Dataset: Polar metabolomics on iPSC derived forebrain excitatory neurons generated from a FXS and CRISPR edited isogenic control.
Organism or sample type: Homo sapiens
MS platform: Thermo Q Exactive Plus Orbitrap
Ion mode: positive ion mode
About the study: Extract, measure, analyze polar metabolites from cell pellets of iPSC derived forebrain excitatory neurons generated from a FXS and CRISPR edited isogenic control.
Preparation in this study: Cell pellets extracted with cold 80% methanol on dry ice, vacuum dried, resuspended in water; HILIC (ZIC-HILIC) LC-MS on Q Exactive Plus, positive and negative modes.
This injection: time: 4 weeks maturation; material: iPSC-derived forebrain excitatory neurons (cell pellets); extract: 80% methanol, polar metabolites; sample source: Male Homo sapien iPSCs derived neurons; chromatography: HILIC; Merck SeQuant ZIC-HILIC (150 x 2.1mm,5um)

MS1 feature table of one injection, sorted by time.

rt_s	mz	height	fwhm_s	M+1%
431	164.082	4.7e4	26	-
431	167.093	4.4e4	35	-
432	95.061	5.1e5	17	-
432	84.081	1.4e5	78	-
432	333.169	1.4e5	10	-
432	130.050	1.3e5	16	-
432	115.123	1.3e5	35	-
432	136.087	1.2e5	40	-
432	154.098	7.5e4	35	-
432	149.082	7.3e4	23	-
432	229.155	6.9e4	13	-
432	186.112	5.1e4	36	-
432	178.098	5.0e4	16	-
432	193.108	4.9e4	16	-
432	170.065	3.7e4	7	-
432	194.129	3.7e4	26	-
432	157.170	3.2e4	14	-
432	150.066	2.7e4	14	-
434	102.128	3.3e5	23	-
434	405.199	8.4e4	27	-
434	99.092	7.5e4	65	-
434	126.103	7.0e4	36	-
434	166.975	6.4e4	12	-
434	170.092	5.6e4	27	-
434	94.066	5.3e4	36	-
434	172.112	5.2e4	55	-
434	198.123	4.8e4	23	-
434	178.035	3.8e4	26	-
434	142.098	3.8e4	12	-
434	207.018	3.4e4	17	-
435	97.992	2.6e5	38	-
435	118.076	1.4e5	10	-
435	212.033	7.9e4	14	-
435	202.922	7.6e4	12	-
435	192.138	6.4e4	36	-
435	138.103	6.3e4	35	-
435	184.181	4.8e4	23	-
435	156.102	4.8e4	51	-
435	272.186	4.8e4	26	-
436	162.106	4.3e5	14	-
